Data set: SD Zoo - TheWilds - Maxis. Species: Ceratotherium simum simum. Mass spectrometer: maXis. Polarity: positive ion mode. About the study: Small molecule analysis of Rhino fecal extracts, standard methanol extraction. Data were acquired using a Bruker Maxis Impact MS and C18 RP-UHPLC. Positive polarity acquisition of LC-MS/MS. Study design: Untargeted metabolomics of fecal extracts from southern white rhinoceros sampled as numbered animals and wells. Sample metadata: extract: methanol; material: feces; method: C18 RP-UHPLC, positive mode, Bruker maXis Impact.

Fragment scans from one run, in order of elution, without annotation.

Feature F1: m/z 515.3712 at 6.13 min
m/z: 515.3693, 123.0418, 513.3538, 325.1664, 267.1195, 311.1533, 513.2913, 137.0562, 125.0960, 195.0960, 255.1194, 109.0669, 197.0816, 181.0747
Relative intensity: 999, 217, 208, 110, 105, 89, 80, 77, 76, 73, 63, 55, 54, 52

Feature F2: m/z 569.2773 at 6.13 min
m/z: 569.2748, 567.3533, 237.1085, 195.0986, 142.9404, 541.2868, 497.3006, 139.0730, 123.0459, 383.1950, 567.2715, 209.0774, 165.0545, 179.0654
Relative intensity: 999, 95, 68, 67, 60, 60, 54, 45, 44, 44, 44, 43, 42, 41

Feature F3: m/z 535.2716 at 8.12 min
m/z: 535.2697, 255.1203, 123.0427, 137.0573, 179.1071, 476.2637, 123.0806, 182.0857, 282.2857, 507.2797, 197.0789, 184.8867, 103.0394, 195.0999
Relative intensity: 999, 50, 43, 41, 34, 26, 25, 25, 25, 25, 24, 23, 22, 22

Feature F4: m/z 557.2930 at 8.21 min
m/z: 137.0574, 181.0860, 311.1471, 356.0731, 195.1003, 193.0833, 255.1223, 557.2965, 367.1700, 295.1529, 281.0548, 123.0404, 355.0723, 179.1075
Relative intensity: 999, 750, 488, 478, 386, 366, 323, 318, 305, 300, 292, 290, 287, 275

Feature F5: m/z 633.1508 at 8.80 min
m/z: 633.1498, 329.1533, 123.0416, 327.1392, 197.0811, 255.1183, 269.1366, 237.1122, 158.9637, 209.0777, 124.0851, 357.0671, 330.1610, 226.9505
Relative intensity: 999, 95, 82, 72, 72, 68, 59, 52, 51, 50, 48, 46, 44, 42

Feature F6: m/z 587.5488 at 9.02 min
m/z: 587.5484, 123.0420, 181.0842, 197.0795, 209.0784, 183.0612, 255.1215, 329.1534, 137.0575, 195.0944, 311.1426, 585.2761, 251.1269, 235.1319
Relative intensity: 999, 108, 93, 83, 81, 78, 76, 74, 69, 65, 55, 51, 50, 49

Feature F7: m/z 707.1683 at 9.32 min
m/z: 707.1685, 181.0827, 197.0786, 137.0581, 255.1230, 211.0940, 237.1124, 123.0426, 387.1915, 295.1481, 705.3693, 195.0991, 223.0967, 323.1470
Relative intensity: 999, 75, 59, 56, 53, 49, 49, 43, 43, 32, 30, 29, 28, 26

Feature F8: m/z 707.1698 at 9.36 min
m/z: 707.1696, 137.0583, 223.0966, 123.0413, 211.0971, 255.1245, 329.1548, 209.0784, 385.1861, 237.1094, 705.4439, 383.2107, 253.1110, 285.1299
Relative intensity: 999, 177, 156, 143, 138, 130, 128, 113, 113, 99, 94, 93, 82, 75

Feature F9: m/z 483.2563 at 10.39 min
m/z: 237.1100, 123.0416, 295.1515, 181.0836, 223.0944, 483.2540, 195.0993, 193.0841, 209.0779, 255.1177, 179.0667, 137.0585, 293.1345, 183.0616
Relative intensity: 999, 941, 770, 658, 619, 553, 547, 436, 385, 351, 348, 330, 323, 319

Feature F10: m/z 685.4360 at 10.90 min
m/z: 685.4368, 123.0411, 237.1110, 197.0788, 255.1215, 137.0576, 181.0834, 209.0786, 369.1893, 295.1534, 195.0991, 226.9496, 329.1557, 179.0686
Relative intensity: 999, 45, 36, 33, 33, 32, 31, 30, 25, 24, 24, 24, 21, 20

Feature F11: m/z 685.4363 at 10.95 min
m/z: 685.4362, 123.0419, 329.1554, 255.1225, 369.1898, 209.0776, 197.0781, 381.1875, 137.0571, 181.0849, 385.1866, 237.1100, 195.1002, 193.0836
Relative intensity: 999, 21, 16, 14, 13, 11, 10, 10, 10, 10, 10, 10, 9, 9

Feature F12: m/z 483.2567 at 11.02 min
m/z: 237.1096, 123.0410, 181.0830, 295.1511, 195.0995, 197.0795, 481.2801, 137.0586, 483.2576, 209.0768, 251.1228, 177.0886, 481.2403, 223.0932
Relative intensity: 999, 721, 667, 596, 588, 364, 364, 362, 354, 316, 306, 297, 274, 270

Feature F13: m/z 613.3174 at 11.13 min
m/z: 123.0419, 237.1104, 181.0834, 295.1528, 197.0786, 205.0457, 209.0775, 329.1588, 195.0989, 251.1283, 313.1602, 255.1208, 293.1364, 307.1498
Relative intensity: 999, 937, 935, 812, 649, 597, 518, 512, 439, 431, 429, 407, 406, 406

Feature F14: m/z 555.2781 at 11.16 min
m/z: 123.0418, 181.0845, 237.1105, 295.1517, 137.0580, 158.9635, 195.0988, 197.0769, 235.1315, 226.9512, 255.1211, 311.1444, 193.0828, 179.0685
Relative intensity: 999, 724, 673, 578, 504, 489, 463, 383, 380, 366, 302, 301, 295, 290

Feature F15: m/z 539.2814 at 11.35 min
m/z: 282.2782, 123.0424, 237.1093, 295.1531, 193.0847, 195.0990, 181.0832, 299.3055, 293.1372, 281.2959, 209.0787, 223.0934, 539.2814, 179.0669
Relative intensity: 999, 571, 497, 487, 380, 363, 343, 337, 295, 290, 280, 275, 266, 259

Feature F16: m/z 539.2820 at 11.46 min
m/z: 123.0420, 282.2806, 237.1078, 295.1494, 181.0832, 235.1319, 195.0997, 223.0934, 193.0824, 179.0692, 539.2814, 293.1363, 137.0573, 281.2956
Relative intensity: 999, 834, 719, 452, 441, 361, 333, 330, 324, 320, 308, 286, 277, 276

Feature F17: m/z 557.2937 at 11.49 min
m/z: 181.0839, 123.0426, 237.1109, 295.1518, 255.1191, 179.0678, 557.2930, 137.0572, 195.0991, 235.1298, 197.0761, 251.1257, 193.0845, 226.9515
Relative intensity: 999, 818, 784, 613, 597, 527, 520, 473, 426, 393, 373, 368, 357, 354

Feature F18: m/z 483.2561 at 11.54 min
m/z: 123.0416, 237.1096, 295.1523, 181.0834, 223.0928, 195.0999, 353.1943, 179.0681, 209.0784, 483.2532, 481.2776, 235.1321, 193.0841, 255.1200
Relative intensity: 999, 933, 759, 575, 466, 413, 378, 366, 357, 345, 338, 314, 312, 305

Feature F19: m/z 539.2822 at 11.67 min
m/z: 181.0841, 237.1100, 123.0424, 295.1504, 209.0800, 195.0988, 223.0947, 537.3019, 539.2793, 267.1233, 193.0825, 282.2810, 221.1141, 351.1770
Relative intensity: 999, 879, 691, 616, 562, 477, 470, 470, 449, 387, 368, 356, 327, 317

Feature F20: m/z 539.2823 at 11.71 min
m/z: 237.1099, 181.0834, 123.0417, 195.0984, 179.0680, 235.1296, 293.1371, 537.2635, 295.1525, 351.1791, 277.1428, 307.1530, 221.1161, 197.0804
Relative intensity: 999, 714, 644, 571, 448, 385, 350, 349, 335, 335, 310, 308, 301, 295

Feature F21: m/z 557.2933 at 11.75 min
m/z: 123.0421, 237.1112, 181.0835, 195.0998, 295.1528, 197.0780, 255.1199, 235.1297, 311.1467, 223.0935, 555.2774, 158.9652, 209.0767, 137.0570
Relative intensity: 999, 930, 797, 752, 718, 605, 548, 443, 435, 422, 421, 419, 390, 369

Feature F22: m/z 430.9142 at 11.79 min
m/z: 158.9638, 90.9773, 123.0434, 209.0812, 181.0858, 197.0766, 237.1096, 255.1222, 226.9531, 223.0939, 295.1166, 297.1324, 211.0954, 429.2283
Relative intensity: 999, 414, 292, 271, 231, 230, 211, 211, 187, 180, 142, 142, 118, 116

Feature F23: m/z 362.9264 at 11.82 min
m/z: 90.9766, 158.9636, 295.1105, 361.2366, 191.0688, 305.1371, 193.0830, 237.1097, 307.1526, 361.2662, 209.0760, 305.2102, 195.1033, 361.2008
Relative intensity: 999, 490, 283, 270, 242, 228, 214, 200, 185, 136, 118, 117, 108, 108

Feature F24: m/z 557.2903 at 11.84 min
m/z: 123.0416, 181.0836, 237.1097, 295.1519, 193.0832, 137.0585, 311.1458, 255.1209, 253.1074, 235.1306, 195.0988, 209.0779, 557.2906, 555.2790
Relative intensity: 999, 783, 598, 503, 439, 431, 430, 386, 380, 376, 360, 358, 321, 317
